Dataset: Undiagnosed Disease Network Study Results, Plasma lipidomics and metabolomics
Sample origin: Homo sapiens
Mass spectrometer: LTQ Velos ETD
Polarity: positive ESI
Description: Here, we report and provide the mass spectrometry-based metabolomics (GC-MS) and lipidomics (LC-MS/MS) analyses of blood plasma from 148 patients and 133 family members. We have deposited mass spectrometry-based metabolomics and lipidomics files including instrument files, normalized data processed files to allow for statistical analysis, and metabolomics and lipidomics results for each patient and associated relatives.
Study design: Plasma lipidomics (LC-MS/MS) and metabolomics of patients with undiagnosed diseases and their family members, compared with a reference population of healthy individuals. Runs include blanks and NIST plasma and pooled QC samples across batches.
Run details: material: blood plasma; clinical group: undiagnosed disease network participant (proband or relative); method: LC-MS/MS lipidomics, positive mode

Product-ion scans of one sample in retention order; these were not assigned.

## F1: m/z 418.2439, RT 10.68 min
ABUNDANT, 20-100%	363.1965	401.3260	402.1805
LESS ABUNDANT, 5-20%	109.1134	127.0336	265.1050	275.1356	293.2130	307.3171	317.2308	319.2729	331.1266	342.2071	359.1109	361.0926	373.3423	375.2350	383.3368	384.3188
LOW ABUNDANCE, 0-5%	179.2056	247.1539	277.2757	289.2488	303.1800	321.3346	335.2795	344.8542	355.2967	357.2799	391.3484

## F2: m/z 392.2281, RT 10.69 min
ABUNDANT, 20-100%	148.9498	280.1741	357.2266	374.2945	375.2653
LESS ABUNDANT, 5-20%	97.0671	99.0422	111.1152	113.1181	114.1361	115.0816	123.1553	125.1481	150.0169	157.1226	171.0697	195.1448	262.1044	279.0541	291.1967	329.2939	332.1974	373.4185
LOW ABUNDANCE, 0-5%	153.2006	168.0934	207.0520	261.1150	333.1784	347.3274	356.3171	384.3008

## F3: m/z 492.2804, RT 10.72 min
ABUNDANT, 20-100%	362.2063	457.2963	474.4171	475.2575
LESS ABUNDANT, 5-20%	99.0621	111.1280	113.0710	115.1342	123.1341	125.0181	157.0203	169.1847	287.1929	317.2203	415.2552	425.4270	429.3494	432.3842	434.4298	456.3920	483.3158	484.0619
LOW ABUNDANCE, 0-5%	109.0964	139.1853	153.1771	171.1727	213.1667	271.1628	275.9747	324.1361	402.7874	403.4049	404.2797	470.3383

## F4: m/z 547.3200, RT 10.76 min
ABUNDANT, 20-100%	528.6459	529.4388	530.3040
LESS ABUNDANT, 5-20%	303.2704	361.2264	377.3684	417.2364	433.3253	447.2755	459.3368	485.4365	487.3875	489.1774	501.4205	511.4375	512.3212
LOW ABUNDANCE, 0-5%	321.1999	357.2519	359.0002	404.9363	502.6649

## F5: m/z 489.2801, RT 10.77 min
ABUNDANT, 20-100%	429.3048	471.3623	472.3530	480.7758
LESS ABUNDANT, 5-20%	225.1185	264.9836	283.0560	307.2007	317.3031	341.0897	357.2539	359.2093	373.2270	375.3850	377.2458	385.1166	391.1834	401.1897	413.2763	415.3038	430.7661	431.4311	433.2458	443.2968	444.2276	445.3250	453.4922	454.3096	461.4825
LOW ABUNDANCE, 0-5%	123.1300	165.1936	177.2079	271.1634	303.1804	361.1908	427.4305

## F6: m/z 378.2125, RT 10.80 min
ABUNDANT, 20-100%	97.0564	99.1354	101.0510	111.1362	113.1084	115.1210	123.1346	141.0380	157.1257	248.1893	318.2005	342.2980	343.2033	360.2000	361.2640
LESS ABUNDANT, 5-20%	85.0828	95.0845	114.0145	121.0501	139.1054	142.1022	149.1008	159.1346	171.0553	173.1294	191.2452	197.2171	231.1263	242.9738	289.1366	290.2943	315.2189	319.1350	320.3270	350.1078	363.2224

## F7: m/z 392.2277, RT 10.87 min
ABUNDANT, 20-100%	113.1479	148.9808	280.1297	357.1392	374.2763	375.1558
LESS ABUNDANT, 5-20%	71.0652	97.1283	99.0527	111.1478	115.1401	123.0929	141.1351	150.0579	157.0320	167.0644	169.0614	181.2238	262.2416	279.2052	325.0659	329.2060	332.2322	373.4220
LOW ABUNDANCE, 0-5%	101.1355	187.1455	211.0977	270.9667	315.0037	317.2167	334.1851	335.2006	341.2526	346.3234	348.1613

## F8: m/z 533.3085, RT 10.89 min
ABUNDANT, 20-100%	497.4100	515.4183	524.7721
LESS ABUNDANT, 5-20%	265.2014	403.2238	445.2574	473.2455	475.2294	514.5892	516.2419
LOW ABUNDANCE, 0-5%	343.2167	391.4041	459.2917	474.1626	498.2192	525.3991

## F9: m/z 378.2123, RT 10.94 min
ABUNDANT, 20-100%	97.0929	99.0013	111.1273	115.0733	123.1017	141.0729	142.0860	157.0535	248.1746	318.2275	343.2585	360.2498	361.2150
LESS ABUNDANT, 5-20%	85.0634	95.1337	107.1042	127.0020	131.1308	133.1196	137.1627	139.0669	155.0530	159.1655	163.0407	171.0560	193.1581	195.1063	208.2026	229.0963	277.1240	287.2245	311.3085	319.0867	320.1496	334.3975	342.3398

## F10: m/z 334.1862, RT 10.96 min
ABUNDANT, 20-100%	97.1306	101.1111	115.1471	169.1279	171.1702	316.2117	317.2722
LESS ABUNDANT, 5-20%	109.1193	111.0674	113.1207	123.1237	125.1412	127.1275	131.1520	157.0605	167.1440	187.1983	215.1591	225.2060	239.2875	257.2157	271.3210	274.3059	290.1183	299.3361	306.3712
LOW ABUNDANCE, 0-5%	79.1012	155.1654	223.0545	241.1520	262.3102	283.2536

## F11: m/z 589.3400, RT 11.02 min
ABUNDANT, 20-100%	459.2382	501.4211	529.2188	531.2308	571.3028	572.3484
LESS ABUNDANT, 5-20%	211.1537	269.1292	271.1974	273.0925	283.1492	311.1700	327.2062	329.1359	343.2198	383.2212	401.1783	403.3476	415.2308	417.2513	429.1585	443.2032	457.3674	475.2640	489.4171	495.2755	512.5375	513.3633	515.3110	527.6011	543.4623	545.4654	553.3732	554.5001	557.5010
LOW ABUNDANCE, 0-5%	319.1554

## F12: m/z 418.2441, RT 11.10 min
ABUNDANT, 20-100%	359.1943	363.2589	401.3555	402.2710
LESS ABUNDANT, 5-20%	123.1496	127.1565	157.1957	165.1769	195.1854	265.2650	275.1122	279.1935	289.2818	307.3259	319.2924	331.3399	361.2448	373.4474	375.3901	377.2014	383.3527	384.2770
LOW ABUNDANCE, 0-5%	109.1405	113.1337	193.1298	237.1574	249.2476	277.2772	293.3296	342.2574	345.2036	357.3101	374.6709

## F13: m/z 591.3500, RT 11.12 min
ABUNDANT, 20-100%	461.4140	531.3497	533.4343	573.3640	574.3651
LESS ABUNDANT, 5-20%	267.1430	285.2589	347.2940	377.2796	389.3681	401.2409	403.1877	405.2693	417.3239	419.2391	421.2735	433.2545	445.2857	447.3586	449.4112	459.3493	463.1993	477.3288	491.4212	502.7079	503.4804	515.3419	517.3578	529.5231	530.6913	545.4550	547.3765	555.4271	556.4898	559.4578	582.3952

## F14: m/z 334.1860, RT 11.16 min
ABUNDANT, 20-100%	101.1315	169.1290	171.1796	316.1904	317.1468
LESS ABUNDANT, 5-20%	97.1231	99.0927	109.1370	111.0580	113.1334	115.1094	123.0364	131.1224	143.1223	149.1266	155.1186	157.0831	167.0795	187.1346	204.1477	215.1503	220.2658	257.0289	267.1755	271.1575	274.3144	291.8942	299.2096	306.3198
LOW ABUNDANCE, 0-5%	208.2019	218.2280	227.1771	241.2743	246.0992	262.1833	298.2843

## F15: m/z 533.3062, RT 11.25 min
ABUNDANT, 20-100%	497.4534	515.4240
LESS ABUNDANT, 5-20%	403.2599	445.3436	473.4258	475.2183	487.4497	516.3273	524.8022
LOW ABUNDANCE, 0-5%	343.2486	433.3403	489.3261

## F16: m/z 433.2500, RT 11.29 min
ABUNDANT, 20-100%	415.3236	416.3138
LESS ABUNDANT, 5-20%	123.1505	321.1471	322.8935	345.3329	371.4462	373.4024	375.3310	387.3336	389.4080	392.4253	397.3523	398.2611	405.3017
LOW ABUNDANCE, 0-5%	291.3193	303.3510	311.2973	312.3318	377.4206

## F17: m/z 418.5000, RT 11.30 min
ABUNDANT, 20-100%	376.4562	377.4591
LESS ABUNDANT, 5-20%	97.0646	99.0436	358.8428
LOW ABUNDANCE, 0-5%	113.0598

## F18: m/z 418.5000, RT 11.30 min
ABUNDANT, 20-100%	359.4257	377.4471	400.3103	401.2257
LESS ABUNDANT, 5-20%	111.0765	113.1047	123.0382	139.1065	157.0769	255.2709	288.2305	331.2930	341.1362	361.0612	373.2955	383.2551
LOW ABUNDANCE, 0-5%	271.2354	299.2853	319.2744

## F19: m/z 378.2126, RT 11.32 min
ABUNDANT, 20-100%	97.1029	99.0775	111.1480	113.0875	115.0818	157.1566	248.1829	318.3205	343.1588	360.3246	361.1889
LESS ABUNDANT, 5-20%	101.1133	109.0330	137.1807	139.0385	142.1401	151.0628	155.1523	165.0550	166.1245	170.1901	180.1156	181.1545	182.1153	198.2294	202.2247	203.1842	214.1036	246.2463	250.1043	278.2950	291.3481	314.1241	320.2579	342.2728	350.1130

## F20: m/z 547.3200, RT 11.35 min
ABUNDANT, 20-100%	487.3383	528.5850	529.4955	530.3751
LESS ABUNDANT, 5-20%	295.2402	309.2134	417.3276	459.2968	473.3687	485.5030	488.3759	489.3254	503.3947	511.4288	512.2617
LOW ABUNDANCE, 0-5%	123.0689	227.1945	303.1805	401.2838	433.3756	447.4791	475.4197	501.4833	510.5823	538.5529

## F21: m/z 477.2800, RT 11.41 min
ABUNDANT, 20-100%	459.2686	460.2505	477.2744
LESS ABUNDANT, 5-20%	417.2946	419.3520	433.3062	436.4641	442.2222	458.2528
LOW ABUNDANCE, 0-5%	123.0469	191.1495	193.0953	233.1494	255.1914	271.1627	291.2738	321.1889	333.2350	335.2109	347.2494	359.2505	363.3048	377.3076	389.3541	400.2231	403.3753	415.3924	416.4973	418.4756	421.2907	431.3352	435.3262	441.4084

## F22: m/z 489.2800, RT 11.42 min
ABUNDANT, 20-100%	317.0504	377.0991	429.1453	471.3212	472.2407	480.8364
LESS ABUNDANT, 5-20%	239.1638	265.1029	277.2036	283.1585	297.1508	299.1651	329.1766	335.0283	359.1464	401.1777	415.1101	426.0887	427.2747	431.2666	433.2902	443.4857	445.2312	453.3742	454.2228	470.4103	480.0284
LOW ABUNDANCE, 0-5%	123.1341	333.2760	343.1966	357.2470	361.2105	375.2184	391.0780	412.3640	455.1779

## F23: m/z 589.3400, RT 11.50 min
ABUNDANT, 20-100%	459.3313	501.3097	529.3087	531.3505	545.2751	554.3912	570.8261	571.5152	572.4259
LESS ABUNDANT, 5-20%	245.1214	251.2096	255.1679	269.1905	271.0799	285.1868	289.2747	305.2744	311.2022	327.1341	345.0635	371.2855	373.1635	383.1892	385.3916	399.2410	401.2621	403.2487	445.3582	457.2316	489.3937	495.3572	499.3439	513.3960	515.3276	527.3011	553.4134

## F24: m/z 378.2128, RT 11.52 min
ABUNDANT, 20-100%	97.0589	99.0746	113.0548	115.0546	123.1324	141.0434	157.1205	248.1639	318.2089	360.2829	361.1757
LESS ABUNDANT, 5-20%	85.0512	95.1329	109.0785	137.1300	139.0694	142.0584	169.2107	171.0598	191.1684	196.0739	206.0335	229.2197	231.1325	246.2719	261.1049	272.2473	301.1446	304.2188	319.1844	327.3321	332.3512	336.2788	342.2899	343.3304	350.1930

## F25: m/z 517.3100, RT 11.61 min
ABUNDANT, 20-100%	387.2120	443.2688	457.1893	459.2719	499.3900	500.2372
LESS ABUNDANT, 5-20%	122.9634	181.0479	197.1012	255.0737	269.1765	271.0048	279.1351	300.3713	311.1859	313.2198	315.3212	325.3292	327.2131	329.1671	345.2327	369.3203	375.2986	385.2020	401.2359	403.3222	417.1586	429.3171	440.3281	441.3351	458.3675	471.3384	473.4016	481.3420	482.3190	508.8823

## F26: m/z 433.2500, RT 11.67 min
ABUNDANT, 20-100%	415.3296	416.3050
LESS ABUNDANT, 5-20%	123.0941	127.1611	275.2218	303.2253	320.8292	322.9364	333.2622	345.2587	370.3851	373.3158	375.2209	387.4102	389.3407	397.4056	398.3372	405.3093	414.4385	424.5086
LOW ABUNDANCE, 0-5%	217.1989	312.3453	313.2743	319.0891	335.1864	357.3382	377.1983	388.6838

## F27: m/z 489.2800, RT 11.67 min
ABUNDANT, 20-100%	204.9813	317.1063	335.1164	489.2769
LESS ABUNDANT, 5-20%	104.9919	121.1009	123.0418	137.0577	169.0852	222.9923	246.9915	265.0014	283.1181	291.1279	353.1257	377.1265	471.4195
LOW ABUNDANCE, 0-5%	97.0642	146.1842	197.2392	205.0843	227.7478	284.7018	323.3930	415.0496	429.2597	459.8488	482.5728

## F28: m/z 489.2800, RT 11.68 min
ABUNDANT, 20-100%	317.1543	377.1125	471.2959	472.3133	480.8455
LESS ABUNDANT, 5-20%	283.2011	331.3268	335.2595	359.2138	375.2129	401.3474	429.3289	431.2917	443.3921	445.4250	453.5053	454.3053
LOW ABUNDANCE, 0-5%	247.0671	255.1237	265.1121	287.2492	329.0886	361.2727	433.2292	480.0095

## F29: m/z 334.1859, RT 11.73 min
ABUNDANT, 20-100%	97.1256	99.1179	101.0805	113.1512	115.1200	169.0644	171.1664	316.3379	317.1923
LESS ABUNDANT, 5-20%	109.1455	111.0611	127.0654	131.0639	145.1052	149.1559	157.1795	167.1266	186.8902	199.2130	204.2258	215.1520	233.0246	241.2921	257.3091	263.2683	267.2129	271.2849	274.3036	276.2166	290.3405	292.2400	298.2956	299.2387	315.6588
LOW ABUNDANCE, 0-5%	137.1675	190.9715

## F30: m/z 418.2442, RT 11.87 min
ABUNDANT, 20-100%	401.3088	402.3529
LESS ABUNDANT, 5-20%	123.0460	127.1043	137.1304	195.2298	261.1814	275.2484	277.2720	279.2246	281.1661	289.2632	293.2474	305.1425	319.2679	331.2094	345.1368	359.1859	361.1293	363.2856	373.3671	383.3783	384.1703	400.3998	410.8534
LOW ABUNDANCE, 0-5%	100.0754	153.0951	197.1561	249.2499	301.1318	375.3006	410.0308

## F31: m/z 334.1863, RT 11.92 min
ABUNDANT, 20-100%	97.0520	99.0861	101.0473	113.1474	149.0780	157.1260	167.1579	169.1819	171.0994	316.3613	317.1817
LESS ABUNDANT, 5-20%	109.1449	123.0651	125.0614	139.1054	141.0936	153.1661	173.0794	183.1302	186.9661	203.2256	205.2350	215.1751	229.0406	247.2459	257.0843	271.2158	274.1067	275.3202	298.2518	299.2462	305.3392	306.1860
LOW ABUNDANCE, 0-5%	241.0348	276.3260	291.2219

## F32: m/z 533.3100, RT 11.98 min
ABUNDANT, 20-100%	403.3228	473.2243	475.1345	497.3562	515.3884	516.3237	524.8502
LESS ABUNDANT, 5-20%	255.0969	343.2304	345.3013	377.2964	389.2520	405.2904	415.2619	419.2694	421.3947	433.2057	435.3165	445.2173	459.2770	461.3596	473.9862	487.3907	498.3478	514.5217
LOW ABUNDANCE, 0-5%	123.1092	197.1281	327.2625	375.2298	391.0759	401.2021	417.3851	431.3500	471.3578	479.5540	489.3389

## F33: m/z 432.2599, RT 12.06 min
ABUNDANT, 20-100%	373.2065	415.3726	416.2425
LESS ABUNDANT, 5-20%	123.1400	141.0916	209.1472	211.0132	275.3241	289.1496	307.2546	311.2285	313.2530	321.1198	322.8640	333.2017	345.1789	359.3948	375.2095	387.4366	388.3975	389.3316	397.3685	398.3009	414.4829
LOW ABUNDANCE, 0-5%	113.0362	151.0787	227.2057	303.2613	314.3587	319.1269	351.1428	391.3319

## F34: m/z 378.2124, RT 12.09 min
ABUNDANT, 20-100%	111.1077	113.0674	115.0932	157.1150	248.2334	317.9672	361.3290
LESS ABUNDANT, 5-20%	109.1414	121.1364	137.1579	138.0477	139.0398	142.1863	151.1540	155.1424	161.2066	165.1806	171.1367	173.0968	197.1723	219.2258	231.2126	238.9619	271.2948	287.1059	289.2037	296.7671	311.3123	318.9219	320.3927	321.1707	332.2182	335.1588	337.3079	342.3315	343.2600

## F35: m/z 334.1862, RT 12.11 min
ABUNDANT, 20-100%	97.1330	113.1052	157.0227	171.0991	316.2266	317.1207
LESS ABUNDANT, 5-20%	99.0818	109.1072	111.1255	123.0974	125.1683	131.0960	139.1656	155.1109	167.1355	169.1598	204.1376	215.1226	243.1826	271.1502	274.0812	275.2774	290.0721	299.2257
LOW ABUNDANCE, 0-5%	127.1699	143.0970	164.8736	184.9603	222.1659	257.1835	273.3311	306.2303

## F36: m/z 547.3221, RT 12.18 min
ABUNDANT, 20-100%	487.3325	529.4431	530.3114
LESS ABUNDANT, 5-20%	267.2185	295.1995	343.2910	391.3219	415.2470	417.2501	435.1952	447.3372	459.2199	471.4162	473.2868	485.3590	489.2261	503.3130	511.5249	512.4337	528.5848	538.4293
LOW ABUNDANCE, 0-5%	179.1652	227.0460	303.2348	357.3044	359.2650	401.2733	510.7840

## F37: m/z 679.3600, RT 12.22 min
ABUNDANT, 20-100%	549.4023	619.3824	621.3663	661.4269	662.5540
LESS ABUNDANT, 5-20%	249.2043	265.0202	321.1355	335.1900	337.2825	365.1543	377.3208	391.2373	393.2223	407.2805	417.3136	435.2083	473.3151	477.3649	479.3717	491.2591	505.2134	535.4916	561.2296	565.1055	566.1671	579.4255	591.3885	603.4363	605.3115	623.5103	626.7648	633.5342	635.2731	643.1817	644.8438

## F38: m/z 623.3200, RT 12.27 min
ABUNDANT, 20-100%	433.1544	434.1576	623.3171
LESS ABUNDANT, 5-20%	147.1170	244.9976	377.0917	378.0951	435.1603
LOW ABUNDANCE, 0-5%	148.1203	189.1639	239.0470	295.1094	296.1135	321.0287	510.1891	566.2506

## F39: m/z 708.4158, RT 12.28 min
ABUNDANT, 20-100%	621.3892	690.4862	691.5232
LESS ABUNDANT, 5-20%	211.0898	253.0942	270.1416	273.0527	314.1848	319.3119	325.1494	406.3151	430.3516	446.3281	463.8824	479.3846	492.3173	518.5121	545.5986	578.4451	581.6014	608.4470	620.2048	622.5389	646.4388	648.6459	650.6021	664.1165	672.6860
LOW ABUNDANCE, 0-5%	153.0845	255.1753	336.2609	344.3015	422.1415	494.3595	507.5130	634.5999

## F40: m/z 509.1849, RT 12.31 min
ABUNDANT, 20-100%	453.1313	509.1795
LESS ABUNDANT, 5-20%	223.0532	279.1184
